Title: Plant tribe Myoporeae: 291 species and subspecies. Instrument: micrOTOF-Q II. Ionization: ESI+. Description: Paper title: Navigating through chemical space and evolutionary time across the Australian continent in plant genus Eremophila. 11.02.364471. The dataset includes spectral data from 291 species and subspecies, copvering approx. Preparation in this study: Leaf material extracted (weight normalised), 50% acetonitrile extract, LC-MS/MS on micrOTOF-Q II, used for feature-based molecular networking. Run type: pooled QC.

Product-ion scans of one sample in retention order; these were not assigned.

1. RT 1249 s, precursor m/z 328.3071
mz: 62.0591 71.0854 85.1016 311.2948 310.3075 95.0868 83.0849 97.1021 109.0971 81.0664 312.3647 312.3070 189.1441 72.0834 111.1155 67.0530 137.1322 62.0946 123.1102
Abund: 100 27 25 24 24 19 11 10 10 8 5 5 5 4 4 4 4 4 4

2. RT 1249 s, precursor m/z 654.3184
mz: 637.3044 638.2994 581.2386 328.3169 639.3152 582.2361 581.3271 637.4630 638.4645 303.2305 640.4507 107.0993
Abund: 100 40 21 7 7 7 6 6 6 3 3 3

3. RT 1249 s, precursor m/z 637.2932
mz: 637.3017 581.2397 582.2407 525.1746 583.2565 393.0986 526.1775 581.5281 613.9395 337.0244 217.1443 303.2005 301.2075
Abund: 100 62 24 11 8 6 3 3 3 3 3 3 2

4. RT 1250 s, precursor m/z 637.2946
mz: 637.3023 581.2395 582.2393 525.1768 393.0881 147.1135 583.2466 526.1837 337.0207 426.6941 233.1578 301.2098 527.1738
Abund: 100 95 32 15 8 5 4 4 4 3 2 2 2

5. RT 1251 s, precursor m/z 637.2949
mz: 637.3007 581.2401 582.2411 525.1774 393.0788 583.2390 526.2057 525.2719 574.2673 603.7253 337.0237 147.1288 394.1201
Abund: 100 64 23 10 5 4 4 3 3 2 2 2 2

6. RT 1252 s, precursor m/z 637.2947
mz: 581.2397 582.2525 525.1769 393.0752 273.2039 213.1790 393.1288 582.4125 135.1221 394.0884
Abund: 100 27 12 9 7 6 5 5 4 4

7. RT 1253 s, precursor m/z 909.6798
mz: 455.3475 409.3369 437.3394 456.3441 410.3453 438.3383 205.1575 203.1746 177.1850 753.9316 221.2253 177.1592 891.5938 206.1681 95.0820 391.3336
Abund: 100 71 40 30 22 13 12 9 5 5 4 4 4 4 4 3

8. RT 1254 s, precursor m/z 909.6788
mz: 455.3501 409.3441 437.3373 456.3479 410.3449 205.1593 203.1841 438.3395 177.1625 457.4030 329.2435 411.3568 391.3370 457.3558 249.1967 439.3773 193.1713 308.2931 456.5534 613.0893 192.2062 473.4071 764.6882
Abund: 100 71 40 32 19 13 11 9 6 6 5 5 5 5 5 5 4 4 4 4 4 3 3

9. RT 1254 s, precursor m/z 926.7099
mz: 455.3500 472.3756 456.3538 473.3862 409.3500 437.3377 457.3502 685.9564 472.5519 410.3509 306.0547 473.5121 909.7109 205.1564 474.4640
Abund: 100 52 40 22 20 18 15 7 7 6 6 6 5 5 5

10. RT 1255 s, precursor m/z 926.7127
mz: 455.3521 472.3698 456.3456 437.3371 473.3911 409.3390 438.3541 700.5897 410.3554 637.4582 457.3792
Abund: 100 45 32 16 13 12 6 5 4 4 4

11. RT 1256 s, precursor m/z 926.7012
mz: 455.3502 472.3752 456.3572 437.3351 473.3817 410.3500 409.3470 439.3899 438.3565 455.5450 643.9534 466.3545
Abund: 100 46 35 24 17 8 8 7 6 5 4 4

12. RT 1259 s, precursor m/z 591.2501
mz: 531.2078 589.2484 301.2144 161.1306 537.3829 255.1559
Abund: 100 91 88 83 67 61

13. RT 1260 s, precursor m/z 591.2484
mz: 591.2535 127.0748 574.3763
Abund: 100 6 5

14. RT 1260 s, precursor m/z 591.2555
mz: 591.2526 262.2403 457.2553 586.4909 286.1902 315.8012
Abund: 100 4 4 4 4 4

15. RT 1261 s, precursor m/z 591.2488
mz: 591.2575 357.2618 343.2567 533.2787
Abund: 100 7 5 5

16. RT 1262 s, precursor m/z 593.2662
mz: 593.2719 591.2549 83.0557 109.0769 533.2522 245.2111
Abund: 100 28 5 4 4 4

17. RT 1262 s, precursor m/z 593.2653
mz: 591.2587 135.0778 175.1450 521.3530 533.2612 525.1706 255.1714
Abund: 100 18 16 14 14 14 13

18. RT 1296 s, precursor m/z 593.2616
mz: 533.2531 534.2635 485.3523
Abund: 100 34 22

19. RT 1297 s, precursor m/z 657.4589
mz: 603.4379 604.4385 273.2185 301.2141 285.2213 255.2079 319.2227 274.2240 302.2111 257.2334 605.4485 286.2204 596.1843 201.1625 258.2291 557.4905 245.1835 145.0971 188.1566 199.1489 621.4799 189.0892 215.1418 303.2412 597.1616 245.1502 171.1268 177.1647 71.0886 606.4648 621.5336 131.0861 205.1427 187.1506 368.0743 149.1577
Abund: 100 51 36 30 23 16 13 11 9 9 8 8 7 6 6 6 5 5 5 5 5 5 5 5 5 4 4 4 4 4 4 4 4 4 3 3

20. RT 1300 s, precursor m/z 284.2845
mz: 88.0752 102.0878 71.0825 83.0827 123.1153 103.0944 116.1029 97.0758 97.1012 67.0517 109.0987 117.1236 215.2145
Abund: 100 75 52 52 29 25 24 22 22 20 20 18 18

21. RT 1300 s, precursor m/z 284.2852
mz: 102.0922 116.1061 88.0785 130.1247 81.0673 83.0835 107.0861
Abund: 100 61 44 32 29 26 19

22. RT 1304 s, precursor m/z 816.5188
mz: 303.2328 304.2362 497.2755 498.2812 285.2233 111.0938 303.3508 267.2048 391.2487 301.2247 799.4996 394.2597
Abund: 100 21 13 9 7 5 5 5 5 5 4 4

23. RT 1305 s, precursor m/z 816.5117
mz: 303.2307 304.2321 497.2705 285.2227 498.2669 799.4614 800.4965 267.2006 147.1130 267.2716 259.2557 241.1940 261.2389 781.8749
Abund: 100 21 17 14 13 8 7 7 6 6 6 5 5 5

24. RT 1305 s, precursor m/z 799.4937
mz: 303.2296 304.2305 285.2192 135.1133 267.2036 497.2665 268.2073 161.1276 179.1487 224.1747 585.4637 109.1001 290.2803 157.0959 241.2003 137.0907
Abund: 100 20 15 9 8 8 7 7 6 6 6 5 5 5 5 5

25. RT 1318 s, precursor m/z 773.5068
mz: 611.4660 335.2614 612.4625 259.2105 241.1952 184.0738 613.4971 517.3906 756.4826 123.1167 303.2258 453.2546 333.2406 334.2371 161.1415 338.2827 260.2718 398.2406 623.5447 149.1218
Abund: 100 32 25 12 9 8 8 7 7 7 6 6 6 6 6 6 6 6 5 5

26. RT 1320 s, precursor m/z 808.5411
mz: 611.4632 612.4698 335.2576 259.2045 333.2428 241.1913 613.4864 593.4663 334.2540 301.2123 689.6247 179.1413 541.3826 242.2337 121.1116 400.2618 573.4553 336.2617 545.4323
Abund: 100 29 29 22 17 13 11 10 6 6 5 5 5 5 5 5 5 4 4

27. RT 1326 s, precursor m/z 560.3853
mz: 303.2325 137.1320 407.2330 304.2382 285.2208 267.2113 81.0713 259.2059 241.1951 268.2040 109.0628 257.2275 123.1154 211.1392 82.0732 408.2354 133.0984 161.1279 203.1698 95.0871 303.3263 407.3318 159.1166 175.1431
Abund: 100 51 27 27 26 23 11 11 9 8 7 7 7 7 7 7 6 6 6 6 6 6 5 5

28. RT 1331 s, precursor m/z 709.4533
mz: 303.2294 304.2324 285.2200 137.0928 109.0633 163.1452 201.1247 267.2175 161.1476 149.1377 141.0865 191.1727 81.0681 227.1784 188.1526 217.1591 205.1501 257.2229 259.2992 150.1384
Abund: 100 21 14 9 9 8 8 7 7 6 6 5 5 5 5 5 4 4 4 4

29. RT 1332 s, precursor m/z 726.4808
mz: 303.2326 304.2355 285.2162 267.2103 257.2206 201.1344 259.2057 227.1760 276.2464 151.1162 285.2979 151.1694 273.2306
Abund: 100 21 11 6 4 4 4 4 3 3 3 3 3

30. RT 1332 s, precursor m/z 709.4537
mz: 303.2328 304.2384 285.2206 267.2134 81.0678 123.0816 286.2229 147.1115 123.1136 305.2312 161.1378 201.1613 227.1824 257.2280 193.1572 135.1150 145.1187 407.2379 163.1111 107.0891 179.1465 259.1972 175.1453 247.1929 417.8461 389.2209 268.2286 165.1658 132.1018 133.1025 109.1027 199.1452 173.1293 211.1521 131.0881 159.1193
Abund: 100 23 14 9 6 4 4 4 4 4 3 3 3 3 3 3 3 3 3 3 3 2 2 2 2 2 2 2 2 2 2 2 2 2 2 2

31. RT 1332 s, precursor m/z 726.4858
mz: 303.2311 304.2323 285.2186 227.1773 286.2324 179.1373 123.1157 159.1139 257.2250 267.2147 81.0670 203.1394 259.2060 175.1475 123.0800 95.0800 305.2440 389.2408 209.0104 709.4630 149.1282 211.1440 125.0914 163.1218 712.6599 121.1008 145.0993 275.2438 161.1272 109.0993 407.2387 221.1555 166.1277 710.4155
Abund: 100 21 15 5 5 4 4 4 3 3 3 3 3 3 3 3 3 3 2 2 2 2 2 2 2 2 2 2 2 2 2 2 2 2

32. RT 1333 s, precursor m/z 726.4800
mz: 303.2310 304.2335 285.2214 267.2109 161.1322 305.2462 286.2229 407.2465 179.1348 709.4593 227.1862 95.0858 121.1022 268.2188 137.0955 187.1257 275.2369 109.1130 207.1414 257.2334 145.0963 81.0701 175.1631 261.2117 259.2033 135.1321 171.1152 69.0668 229.1518 287.2252 201.1730 189.1173 303.3333 179.2269 211.1501 435.1410
Abund: 100 20 12 4 3 3 3 3 3 2 2 2 2 2 2 2 2 2 2 2 2 2 2 2 1 1 1 1 1 1 1 1 1 1 1 1

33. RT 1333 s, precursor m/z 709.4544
mz: 303.2302 304.2352 285.2195 267.2105 259.2041 135.1127 201.1638 137.0921 121.1009 257.2280 227.1794 123.1176 107.0825 159.1125 286.2233 109.0649 179.1402 133.1027 97.0643 95.0865 275.2373 111.0812 268.2171 119.0858 185.1336 125.0925 161.1338 145.1069 241.1896 305.2406 177.1244 289.2254 163.1120 217.1902 105.0642 193.1586
Abund: 100 23 13 10 5 4 4 4 4 3 3 3 3 3 3 3 3 3 3 3 2 2 2 2 2 2 2 2 2 2 2 2 2 2 2 2

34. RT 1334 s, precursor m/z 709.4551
mz: 303.2307 304.2365 285.2214 267.2106 109.0640 81.0700 95.0857 305.2361 161.1322 286.2245 268.2156 121.1000 133.0992 123.1157 189.1626 227.1779 179.1441 257.2331 175.1448 137.1338 187.1576 191.1451 276.2404 137.0988 159.1182 193.1627 173.1327 107.0865 163.1458 275.2344 259.2096 151.1318 119.0856 145.1012 201.1656 147.1116
Abund: 100 21 16 7 4 4 4 4 4 4 3 3 3 3 3 3 3 3 3 2 2 2 2 2 2 2 2 2 2 2 2 2 2 2 2 2

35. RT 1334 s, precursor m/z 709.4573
mz: 303.2305 304.2336 285.2210 267.2141 161.1341 81.0687 286.2209 107.0830 179.1416 227.1769 95.0865 275.2376 305.2332 268.2105 175.1493 135.1155 133.1005 257.2209 145.0982 121.0987 147.1175 149.1289 259.2043 137.0970 286.2659 189.1652 109.0656 173.1296 151.1090 185.1316 193.1561 245.1874 131.0806 125.0970 163.1468 187.1371
Abund: 100 22 14 7 5 4 4 3 3 3 3 3 3 3 2 2 2 2 2 2 2 2 2 2 2 2 2 1 1 1 1 1 1 1 1 1

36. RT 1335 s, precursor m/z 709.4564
mz: 303.2317 304.2356 285.2179 267.2107 137.0950 81.0699 257.2266 286.2236 259.2083 161.1355 275.2390 227.1799 135.1161 175.1510 121.1027 268.2177 125.0956 151.1108 173.1322 179.1420 149.1326 189.1561 147.1201 109.0668 187.1480 145.0998 159.1181 95.0861 201.1649 163.1425 133.1014 207.1385 123.1202 109.0977 185.1340 225.1636
Abund: 100 22 15 8 5 5 4 4 4 3 3 3 3 3 3 3 3 3 2 2 2 2 2 2 2 2 2 2 2 2 2 2 2 2 2 2

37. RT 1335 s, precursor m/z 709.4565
mz: 303.2318 304.2361 285.2195 267.2098 137.0968 109.0651 81.0680 275.2358 161.1328 286.2262 135.1148 123.1188 207.1400 179.1416 201.1584 241.1971 257.2280 305.2327 187.1467 133.1042 191.1419 121.1009 225.1656 107.0862 95.0863 175.1498 125.0956 226.1554 229.1570 109.1013 258.2177 147.1131 199.1460 227.1915 242.1944 260.2081
Abund: 100 23 20 9 6 5 5 5 5 5 4 4 4 4 4 3 3 3 3 3 3 2 2 2 2 2 2 2 2 2 2 2 2 2 2 2

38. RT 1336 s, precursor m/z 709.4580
mz: 303.2317 304.2356 285.2200 267.2135 137.0977 161.1335 81.0684 95.0837 121.1019 275.2355 259.2083 179.1437 109.0981 227.1799 147.1166 135.1142 133.1001 177.1299 163.1483 305.2335 257.2303 286.2277 109.0639 241.1997 107.0881 119.0810 201.1634 193.1198 226.1643 185.1331 99.0764 173.1295 268.2099 268.2766 159.1176 225.1620
Abund: 100 23 16 9 7 5 4 4 3 3 3 3 3 3 3 2 2 2 2 2 2 2 2 2 2 2 2 2 2 2 2 2 2 2 2 2

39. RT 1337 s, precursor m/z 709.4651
mz: 303.2330 304.2342 285.2209 267.2127 227.1744 81.0704 286.2245 95.0843 135.1161 161.1324 175.1547 187.1470 257.2215 179.1441 205.1668 151.1474 149.1296 147.1135 275.2270 137.1501 193.1610 239.1746 221.1497 268.2089 133.1011 138.0957 163.1515 178.1666 123.1114 259.2141 137.0956 109.0676 145.0974 177.1588 305.2304 188.1613
Abund: 100 23 17 14 7 5 5 5 4 4 3 3 3 3 3 3 3 3 2 2 2 2 2 2 2 2 2 2 2 2 2 2 2 2 2 2

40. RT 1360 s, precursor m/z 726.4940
mz: 303.2312 304.2349 285.2256 267.2165 135.1163 286.2331 305.2452 259.2111 275.2396 179.1395 651.5356 149.1253 407.2659 151.1109
Abund: 100 30 20 8 7 7 6 5 5 4 4 4 4 4
